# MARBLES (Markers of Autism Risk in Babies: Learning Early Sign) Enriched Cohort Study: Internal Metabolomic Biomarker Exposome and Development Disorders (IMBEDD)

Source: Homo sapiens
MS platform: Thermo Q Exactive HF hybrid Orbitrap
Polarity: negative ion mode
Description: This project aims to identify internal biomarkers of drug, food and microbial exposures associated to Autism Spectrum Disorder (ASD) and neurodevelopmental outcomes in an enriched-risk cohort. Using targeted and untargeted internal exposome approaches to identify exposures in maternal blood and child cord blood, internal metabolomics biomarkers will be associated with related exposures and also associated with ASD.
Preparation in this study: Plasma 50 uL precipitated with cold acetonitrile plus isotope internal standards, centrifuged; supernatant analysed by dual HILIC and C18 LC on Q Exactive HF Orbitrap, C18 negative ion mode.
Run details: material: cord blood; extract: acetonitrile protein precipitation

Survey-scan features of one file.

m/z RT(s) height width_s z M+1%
548.683 38 8.3e5 2 - -
570.937 38 7.9e5 6 - -
262.976 38 7.7e5 2 - -
553.638 38 7.6e5 2 - -
178.051 38 7.1e5 7 - -
582.847 38 6.7e5 2 - -
556.598 38 5.6e5 3 - -
168.018 38 5.5e5 8 - -
642.804 38 5.5e5 2 - -
508.923 38 4.6e5 2 - -
130.051 38 4.3e5 4 - -
326.760 38 8.2e6 3 - -
386.715 38 4.4e6 3 - -
384.719 38 4.0e6 4 - -
117.280 38 3.8e6 2 - -
444.674 38 2.6e6 3 - -
562.589 38 2.2e6 3 - -
500.635 38 2.2e6 3 - -
504.629 38 2.1e6 3 - -
382.721 38 1.8e6 3 - -
117.056 38 1.6e6 10 - -
117.300 38 1.6e6 2 - -
274.988 38 1.2e6 5 - -
440.680 38 1.1e6 3 - -
550.680 38 9.9e5 2 - -
557.634 38 8.6e5 2 - -
506.626 38 8.6e5 3 - -
497.677 38 8.4e5 2 - -
117.283 38 7.8e5 3 - -
492.721 38 7.5e5 2 - -
571.610 38 7.3e5 3 - -
566.655 38 7.2e5 1 - -
469.117 38 7.0e5 2 - -
620.548 38 6.8e5 2 - -
568.652 38 6.5e5 2 - -
117.238 38 6.4e5 6 - -
798.420 38 5.8e5 3 - -
618.551 38 5.6e5 3 - -
564.658 38 5.2e5 1 - -
510.920 38 5.1e5 2 - -
473.653 38 4.9e5 2 - -
92.928 38 6.9e7 3 - -
94.925 38 4.8e7 6 - -
96.922 38 8.1e6 6 - -
126.998 38 1.7e6 6 - -
262.900 38 1.3e6 4 - -
119.035 38 8.6e5 8 - -
117.019 38 7.4e5 3 - -
792.429 38 7.2e5 3 - -
498.638 38 6.6e5 3 - -
514.612 38 6.4e5 2 - -
385.717 38 5.3e5 1 - -
117.275 38 5.1e5 4 - -
182.046 38 5.1e5 2 - -
508.623 38 5.0e5 3 - -
511.618 38 4.9e5 3 - -
272.795 39 3.8e6 4 - -
324.763 39 3.7e6 4 - -
400.692 39 2.6e6 3 - -
576.566 39 2.5e6 3 - -
442.677 39 2.3e6 3 - -
518.606 39 2.0e6 3 1 24
340.737 39 1.9e6 4 - -
446.671 39 1.9e6 3 - -
810.399 39 1.3e6 3 - -
214.837 39 1.2e6 5 - -
225.070 39 8.0e5 9 - -
456.654 39 7.7e5 3 - -
569.613 39 7.0e5 3 - -
243.073 39 6.8e5 2 - -
573.607 39 6.6e5 3 - -
390.710 39 6.5e5 3 - -
156.878 39 6.1e5 4 - -
464.642 39 6.1e5 3 - -
694.482 39 5.9e5 2 - -
566.583 39 5.8e5 4 - -
622.546 39 4.3e5 2 - -
559.631 39 4.1e5 2 - -
429.196 39 1.2e7 15 1 24
578.563 39 2.4e6 3 - -
204.942 39 1.9e6 4 - -
574.569 39 1.8e6 3 - -
458.651 39 1.8e6 3 - -
592.540 39 1.6e6 3 - -
117.301 39 1.5e6 2 - -
168.858 39 1.4e6 4 - -
288.769 39 1.4e6 4 - -
580.560 39 1.3e6 3 - -
812.396 39 1.2e6 3 - -
117.259 39 1.1e6 1 - -
826.374 39 1.1e6 3 - -
139.017 39 9.8e5 6 - -
808.403 39 8.8e5 3 - -
397.018 39 8.3e5 6 - -
636.522 39 8.1e5 3 - -
302.746 39 7.4e5 3 - -
830.368 39 7.0e5 3 - -
253.041 39 6.8e5 4 - -
274.792 39 6.3e5 4 - -
806.405 39 5.9e5 2 - -
332.751 39 5.9e5 3 - -
572.572 39 5.8e5 3 - -
445.190 39 5.4e5 6 - -
510.620 39 5.3e5 3 - -
692.485 39 5.3e5 2 - -
225.065 39 4.8e5 7 - -
575.605 39 4.7e5 2 - -
588.546 39 4.5e5 3 - -
632.528 39 4.1e5 3 - -
245.067 39 8.7e6 14 - -
284.775 39 6.8e6 4 - -
516.609 39 1.7e6 3 1 26
594.537 39 1.4e6 3 - -
462.645 39 1.4e6 3 - -
322.856 39 1.3e6 4 - -
206.939 39 1.2e6 4 - -
590.542 39 1.1e6 3 - -
398.695 39 9.5e5 4 - -
246.065 39 9.2e5 6 - -
828.371 39 9.0e5 3 - -
522.600 39 8.8e5 4 - -
634.525 39 8.3e5 3 - -
814.394 39 7.4e5 3 - -
448.668 39 6.7e5 4 - -
652.496 39 6.2e5 2 - -
396.789 39 5.7e5 3 - -
382.812 39 5.5e5 2 - -
170.855 39 5.4e5 3 - -
532.583 39 4.9e5 3 - -
420.661 39 4.4e5 3 - -
378.818 39 4.2e5 3 - -
342.734 39 3.5e6 4 - -
226.816 39 2.8e6 4 - -
402.690 39 2.5e6 3 - -
224.819 39 2.0e6 4 - -
460.648 39 1.8e6 4 - -
228.813 39 1.3e6 4 - -
404.687 39 1.3e6 3 - -
358.708 39 8.6e5 3 - -
536.577 39 5.5e5 3 - -
356.711 39 5.2e5 3 - -
338.830 39 5.0e5 3 - -
840.352 39 4.8e5 3 - -
329.039 39 4.4e5 5 - -
406.684 39 4.4e5 3 - -
481.640 39 4.4e5 2 - -
108.902 40 4.7e6 4 - -
286.772 40 4.2e6 4 - -
282.778 40 4.0e6 4 - -
110.899 40 3.2e6 5 - -
344.731 40 3.0e6 3 - -
346.728 40 1.4e6 3 - -
416.666 40 9.9e5 3 - -
360.705 40 9.3e5 3 - -
596.534 40 8.4e5 3 - -
418.663 40 8.2e5 3 - -
222.868 40 8.1e5 6 - -
534.580 40 7.4e5 4 - -
842.349 40 7.4e5 2 - -
320.859 40 7.3e5 4 - -
274.926 40 7.2e5 4 - -
254.623 40 7.0e5 3 - -
394.747 40 6.5e5 3 - -
582.557 40 6.4e5 3 - -
162.957 40 5.9e5 4 - -
324.853 40 5.8e5 4 - -
112.896 40 5.5e5 4 - -
452.706 40 5.2e5 3 - -
443.175 40 5.1e5 5 - -
610.512 40 5.1e5 2 - -
340.783 40 4.5e5 2 - -
266.894 40 4.1e5 2 - -
92.928 40 6.2e7 3 - -
146.983 40 1.2e7 6 - -
264.897 40 1.5e6 4 - -
476.622 40 7.8e5 3 - -
478.619 40 7.6e5 2 - -
298.752 40 7.3e5 3 - -
380.815 40 6.8e5 3 - -
224.980 40 6.2e5 6 - -
650.499 40 5.9e5 2 - -
844.346 40 5.3e5 3 - -
348.725 40 5.2e5 2 - -
104.043 40 5.1e5 12 - -
412.718 40 4.7e5 3 - -
414.669 40 4.7e5 2 - -
362.702 40 4.2e5 2 - -
148.980 40 4.1e6 5 - -
117.279 40 3.5e6 2 - -
187.014 40 2.1e6 5 - -
280.827 40 1.9e6 4 - -
166.861 40 1.5e6 4 - -
162.913 40 1.4e6 5 - -
338.786 40 1.3e6 4 - -
232.077 40 7.1e5 6 - -
584.597 40 5.8e5 2 - -
117.284 40 5.5e5 2 - -
608.514 40 4.8e5 2 - -
278.830 40 3.6e6 4 - -
276.833 40 2.7e6 4 - -
